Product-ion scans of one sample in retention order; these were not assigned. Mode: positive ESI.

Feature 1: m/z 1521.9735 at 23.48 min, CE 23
191.3333 (236)
276.3841 (202)
292.8305 (222)
693.8846 (205)
1226.6926 (263)
1521.9716 (1000)

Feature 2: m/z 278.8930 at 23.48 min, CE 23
70.9960 (963)
75.0041 (921)
90.9543 (1000)

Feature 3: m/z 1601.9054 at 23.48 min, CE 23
192.2339 (968)
315.3823 (854)
565.3468 (884)
630.6000 (797)
732.9408 (986)
889.8116 (1000)
919.5375 (987)

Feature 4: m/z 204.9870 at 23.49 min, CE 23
88.9782 (176)
204.9872 (1000)

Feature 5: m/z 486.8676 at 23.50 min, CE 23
51.8995 (791)
69.0238 (893)
127.1579 (837)
172.9193 (1000)
217.1615 (947)

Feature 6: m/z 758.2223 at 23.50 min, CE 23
80.9479 (59)
107.9669 (50)
116.8759 (33)
149.0451 (115)
150.8862 (34)
163.9775 (31)
167.0556 (117)
181.8230 (34)
221.0848 (102)
225.0435 (112)
239.0955 (131)
281.0518 (245)
295.1036 (52)
299.0616 (1000)
313.0779 (38)
339.1887 (31)
341.0183 (94)
355.0701 (396)
359.0287 (339)
415.0369 (367)
429.0887 (639)
503.1076 (537)
513.3400 (33)
557.8137 (34)
563.0745 (42)
724.9935 (30)
758.2234 (85)

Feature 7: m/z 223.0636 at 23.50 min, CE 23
57.9934 (127)
58.9268 (122)
202.1697 (142)
207.0312 (121)
218.7576 (128)
223.0638 (1000)

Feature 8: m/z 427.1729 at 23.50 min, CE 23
50.9596 (125)
134.8890 (130)
143.0237 (155)
235.9908 (148)
427.1735 (1000)

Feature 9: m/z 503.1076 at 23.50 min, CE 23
75.1012 (232)
96.9087 (225)
101.9091 (229)
136.1722 (258)
141.1300 (221)
143.9476 (258)
167.0558 (266)
281.0507 (250)
299.0621 (965)
415.0363 (1000)
500.2935 (265)

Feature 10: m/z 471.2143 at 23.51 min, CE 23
55.9701 (283)
101.8844 (306)
190.1636 (312)
344.3094 (332)
381.2889 (326)
410.4238 (388)
471.2152 (1000)

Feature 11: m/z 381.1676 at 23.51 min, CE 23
68.0340 (52)
143.8756 (63)
199.8399 (56)
338.1947 (60)
342.7430 (57)
381.1675 (1000)

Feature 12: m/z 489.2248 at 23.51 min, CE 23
162.0736 (63)
201.0921 (67)
217.1902 (73)
327.1504 (66)
489.2241 (1000)

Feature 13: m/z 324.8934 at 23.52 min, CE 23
57.8974 (181)
190.9729 (188)
203.0851 (1000)
227.1066 (211)
239.8319 (210)

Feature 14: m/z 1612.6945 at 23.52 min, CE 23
165.9356 (879)
248.9929 (836)
313.9278 (730)
316.8768 (816)
410.8937 (881)
434.3051 (782)
460.1139 (851)
848.7723 (852)
1229.6454 (1000)
1235.0897 (861)

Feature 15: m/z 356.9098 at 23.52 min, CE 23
71.9735 (912)
127.0815 (934)
277.1782 (1000)

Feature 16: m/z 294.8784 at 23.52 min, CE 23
55.9505 (458)
66.9353 (456)
108.0921 (480)
159.1985 (487)
164.9205 (1000)
221.1183 (656)
244.9006 (536)
246.1987 (646)

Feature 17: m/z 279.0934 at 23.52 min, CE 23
63.0559 (160)
76.8724 (183)
159.0887 (174)
204.0137 (175)
279.0933 (1000)

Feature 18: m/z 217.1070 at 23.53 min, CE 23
75.0622 (167)
79.0508 (142)
82.9513 (157)
155.0703 (307)
164.8366 (189)
168.1111 (170)
217.1060 (1000)

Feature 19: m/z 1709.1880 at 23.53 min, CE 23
158.0287 (856)
171.9824 (765)
173.9532 (838)
389.6844 (736)
457.6825 (724)
460.4167 (745)
965.6899 (870)
1696.6304 (1000)

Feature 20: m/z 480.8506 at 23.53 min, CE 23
119.0371 (669)
119.9237 (681)
134.0412 (666)
192.0065 (638)
246.9245 (695)
266.0006 (797)
282.9050 (1000)
294.2411 (676)
350.8897 (754)

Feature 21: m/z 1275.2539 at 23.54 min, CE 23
135.1640 (818)
337.9549 (790)
373.8118 (957)
536.4739 (799)
619.1519 (806)
776.5675 (833)
1228.7627 (1000)

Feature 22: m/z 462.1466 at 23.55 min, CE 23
73.0062 (789)
236.2247 (848)
309.1675 (818)
396.3187 (1000)

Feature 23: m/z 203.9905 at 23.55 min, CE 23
198.7727 (140)
203.9907 (1000)

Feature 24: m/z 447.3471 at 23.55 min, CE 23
82.0797 (662)
110.9310 (734)
123.8483 (789)
124.0690 (705)
140.0559 (775)
159.8352 (810)
174.8295 (769)
194.7776 (1000)
356.0750 (743)
399.3035 (721)
429.1451 (978)

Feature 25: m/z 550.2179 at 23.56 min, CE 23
84.0552 (950)
88.2265 (968)
89.2615 (996)
91.5007 (899)
94.1759 (801)
117.3095 (1000)

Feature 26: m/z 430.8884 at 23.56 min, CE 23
50.9591 (319)
52.0201 (317)
54.9786 (333)
56.0148 (341)
64.0307 (402)
64.0904 (337)
112.9417 (270)
158.8537 (338)
248.1502 (410)
361.0269 (1000)

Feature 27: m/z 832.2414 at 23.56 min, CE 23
88.9784 (80)
100.9184 (59)
199.0876 (59)
221.0848 (114)
239.0950 (149)
281.0506 (123)
299.0624 (378)
325.8136 (72)
346.8072 (65)
355.0699 (1000)
355.0960 (79)
359.0291 (214)
415.0369 (145)
429.0874 (131)
817.3975 (70)

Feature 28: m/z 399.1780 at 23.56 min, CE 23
119.9825 (24)
150.8121 (18)
263.2614 (24)
324.0989 (20)
374.8068 (22)
399.1777 (1000)

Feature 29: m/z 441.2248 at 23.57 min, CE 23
95.1322 (32)
138.1241 (38)
168.9386 (32)
236.8686 (29)
268.9489 (36)
420.9295 (35)
441.2244 (1000)

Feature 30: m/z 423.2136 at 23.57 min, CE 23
59.1981 (73)
102.0768 (77)
114.9846 (71)
125.2900 (64)
154.3341 (89)
200.6391 (79)
423.2136 (1000)

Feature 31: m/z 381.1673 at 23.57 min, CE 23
80.0828 (701)
81.0251 (789)
96.9433 (708)
170.0543 (646)
175.0239 (641)
202.0655 (1000)
279.7910 (651)

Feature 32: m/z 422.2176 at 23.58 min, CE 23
76.0024 (1000)
86.9670 (741)
103.9108 (840)
115.1047 (852)
149.8651 (724)
249.2259 (865)
400.6677 (795)

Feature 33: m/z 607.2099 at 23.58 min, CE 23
98.1197 (850)
300.7375 (1000)
313.6848 (822)
320.8799 (940)

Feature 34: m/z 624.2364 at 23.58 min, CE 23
239.0954 (1000)
252.2417 (820)
283.9668 (732)
295.1032 (963)
340.2748 (744)
348.2015 (738)
467.1140 (692)
495.0414 (767)
504.9560 (710)

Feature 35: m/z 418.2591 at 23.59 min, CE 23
62.0944 (421)
88.9781 (500)
99.0417 (431)
149.1211 (490)
155.9383 (427)
156.8057 (414)
195.9347 (481)
245.7973 (446)
282.9057 (521)
350.8926 (1000)
360.1887 (421)

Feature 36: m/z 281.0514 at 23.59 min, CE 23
53.8380 (575)
56.7438 (531)
70.5838 (562)
77.5314 (592)
89.1038 (503)
114.5843 (519)
152.4430 (550)
171.3128 (565)
244.1991 (634)
281.0511 (1000)

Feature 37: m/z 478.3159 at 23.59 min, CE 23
185.8192 (816)
257.8518 (810)
359.7767 (1000)
397.9462 (849)

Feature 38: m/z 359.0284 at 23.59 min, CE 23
80.9993 (523)
202.0888 (1000)
252.8648 (686)
319.6900 (573)
340.9098 (575)

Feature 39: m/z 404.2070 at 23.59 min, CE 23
76.6543 (822)
91.3138 (902)
100.2396 (843)
109.7568 (972)
121.3409 (950)
163.0226 (920)
176.3085 (1000)

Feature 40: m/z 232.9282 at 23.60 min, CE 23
88.9780 (595)
214.9185 (419)
232.9283 (1000)

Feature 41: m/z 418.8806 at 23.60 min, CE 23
113.0276 (344)
125.8670 (326)
221.2732 (325)
259.8248 (367)
299.2994 (292)
350.8920 (1000)
396.2736 (371)

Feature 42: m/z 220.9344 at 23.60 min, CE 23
58.0779 (111)
79.0310 (130)
90.9766 (1000)
190.0324 (133)
207.2401 (120)

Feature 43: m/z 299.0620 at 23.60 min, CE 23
54.9257 (458)
54.9276 (612)
59.9401 (550)
84.0671 (585)
85.0043 (450)
111.8991 (456)
125.0778 (478)
163.8672 (466)
210.9029 (486)
225.1273 (819)
281.0504 (537)
299.0625 (1000)

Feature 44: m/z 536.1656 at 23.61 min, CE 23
58.9854 (173)
92.0334 (195)
167.0553 (278)
173.1920 (192)
202.0887 (414)
204.0135 (205)
234.8137 (181)
235.9324 (194)
281.0508 (394)
299.0611 (1000)
415.0343 (225)
503.1075 (331)
528.8594 (206)

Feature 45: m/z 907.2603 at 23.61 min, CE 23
130.0903 (577)
166.2015 (515)
202.0886 (1000)
398.4376 (595)
415.4680 (562)
811.7404 (621)

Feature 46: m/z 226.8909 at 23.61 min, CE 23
88.0789 (664)
90.9774 (587)
210.2632 (653)
226.8911 (1000)

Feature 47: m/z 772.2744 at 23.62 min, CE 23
80.9479 (830)
142.0007 (602)
197.7794 (625)
221.0855 (804)
239.0961 (1000)
295.1037 (649)
415.8509 (704)
739.9147 (525)

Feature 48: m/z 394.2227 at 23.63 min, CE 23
208.2000 (1000)
254.7793 (823)
350.0078 (898)

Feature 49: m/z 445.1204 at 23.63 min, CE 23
56.0627 (394)
79.8873 (419)
140.9878 (446)
167.0133 (468)
327.7159 (446)
358.8237 (461)
359.0288 (1000)
387.7990 (387)
412.6555 (402)
429.0889 (567)

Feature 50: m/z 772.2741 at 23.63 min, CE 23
98.9308 (1000)
107.9669 (907)
184.0734 (886)
239.0972 (813)
298.9925 (735)

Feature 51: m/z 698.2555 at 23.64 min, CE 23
80.9479 (492)
221.0848 (982)
239.0949 (702)
295.1031 (1000)
315.3721 (302)
369.1219 (846)
508.9630 (296)
529.5716 (371)

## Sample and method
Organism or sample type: Homo sapiens
Acquired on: Thermo Orbitrap Exploris 240
Strain: HFF-hTERT fibroblasts
Material: cultured fibroblast cells
Treatment: mock infection
Time: 24 hours post infection
This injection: chromatography: Reversed phase; Phenomenex Kinetex C18 (100 x 2.1mm,2.6um)
Dataset: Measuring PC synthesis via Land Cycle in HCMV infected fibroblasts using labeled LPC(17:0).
